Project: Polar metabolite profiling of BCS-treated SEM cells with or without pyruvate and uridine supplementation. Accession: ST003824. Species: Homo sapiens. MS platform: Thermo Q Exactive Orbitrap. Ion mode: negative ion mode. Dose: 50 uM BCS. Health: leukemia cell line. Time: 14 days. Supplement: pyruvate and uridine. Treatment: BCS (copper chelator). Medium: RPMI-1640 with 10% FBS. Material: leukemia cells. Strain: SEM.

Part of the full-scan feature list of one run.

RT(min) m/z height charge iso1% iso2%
9.25 85.029 2.6e6 - - -
9.25 145.062 2.3e6 - - -
9.28 175.087 1.0e7 - - -
9.28 838.140 1.6e6 - - -
9.30 175.041 3.1e6 - - -
9.40 175.018 2.5e7 - - -
9.43 359.043 3.0e7 - - -
9.43 358.046 7.5e6 - - -
9.43 135.030 6.2e6 1 6 -
9.43 111.009 3.6e6 - - -
9.45 406.009 4.7e6 1 14 4
9.45 229.976 2.2e6 1 11 1
9.45 182.009 1.5e6 - - -
9.48 375.038 3.9e6 1 14 -
9.48 393.048 2.3e6 1 14 7
9.48 391.032 1.9e6 - - -
9.49 385.062 3.9e6 - - -
9.50 138.020 3.0e6 - - -
9.60 94.980 2.8e6 - - -
9.62 146.046 4.2e7 1 6 1
9.62 128.035 5.5e6 1 5 -
9.62 214.048 1.6e6 - - -
9.62 277.943 1.6e6 1 8 -
9.62 152.060 1.5e6 - - -
9.65 99.009 1.6e6 - - -
9.70 115.003 2.8e6 - - -
9.72 174.041 1.3e7 1 6 1
9.75 96.969 3.3e6 - - -
9.75 244.059 1.8e6 - - -
9.77 182.059 2.7e6 1 5 -
9.77 75.009 1.3e6 - - -
9.80 138.020 2.2e6 - - -
9.80 132.030 1.7e6 1 5 -
9.80 137.041 1.5e6 - - -
9.87 94.980 3.0e6 - - -
9.90 503.054 2.2e7 1 21 8
9.90 304.061 7.6e6 1 12 4
9.90 506.058 4.0e6 1 18 8
9.95 171.006 4.4e6 1 3 -
10.05 87.009 6.0e6 - - -
10.07 89.024 1.4e6 - - -
10.10 419.068 2.3e6 1 15 3
10.12 147.030 5.0e7 1 6 1
10.12 129.019 2.2e7 1 6 1
10.12 117.019 9.9e6 1 4 1
10.12 426.022 3.8e6 1 10 5
10.12 401.057 3.1e6 - - -
10.12 99.009 2.4e6 - - -
10.12 85.029 1.5e6 - - -
10.15 191.020 2.3e7 1 7 2
10.15 209.030 7.6e6 - - -
10.15 365.053 2.9e6 1 13 -
10.17 409.043 8.2e6 - - -
10.17 427.054 7.2e6 1 13 -
10.17 347.043 2.0e6 1 13 -
10.17 383.047 2.0e6 - - -
10.17 408.047 1.9e6 - - -
10.17 426.057 1.7e6 - - -
10.19 606.074 1.1e7 1 19 5
10.20 391.032 3.0e6 - - -
10.20 91.022 2.8e6 - - -
10.25 138.020 2.0e6 - - -
10.25 425.038 1.5e6 1 13 -
10.27 245.971 1.3e6 1 7 4
10.35 145.014 8.6e6 1 6 1
10.35 101.024 4.1e6 1 4 -
10.37 163.025 3.2e6 1 6 -
10.37 75.009 2.6e6 1 3 -
10.37 207.015 2.6e6 1 8 -
10.65 317.032 2.0e6 1 12 -
10.65 321.063 1.6e6 1 11 8
10.65 173.009 1.4e6 1 7 -
10.68 133.014 4.1e7 1 5 1
10.68 179.056 1.6e7 1 7 1
10.68 115.004 4.3e6 1 5 -
10.68 94.980 3.5e6 - - -
10.88 394.965 4.1e6 1 15 7
10.88 391.033 1.4e6 1 14 -
10.91 437.019 1.4e6 1 16 4
10.93 423.022 4.6e7 1 14 -
10.93 422.026 1.1e7 - - -
10.96 135.030 7.0e7 1 4 1
10.96 207.015 1.6e7 1 7 -
10.99 425.026 1.6e6 - - -
11.06 505.988 9.6e6 1 11 4
11.06 565.049 4.5e6 1 17 5
11.06 263.475 1.4e6 - - -
11.09 527.957 3.0e6 1 25 -
11.11 402.995 1.3e6 1 11 4
11.14 394.965 2.4e6 1 17 8
11.21 132.030 2.4e6 1 4 -
11.21 175.036 2.2e6 1 6 3
11.21 391.032 1.4e6 1 14 -
11.26 94.980 2.9e6 - - -
11.42 94.980 2.8e6 - - -
11.67 88.988 5.5e6 - - -
11.67 209.030 2.7e6 1 6 2
11.70 165.040 5.7e6 1 5 1
11.75 88.988 1.4e7 - - -
11.78 288.949 1.7e6 - - -
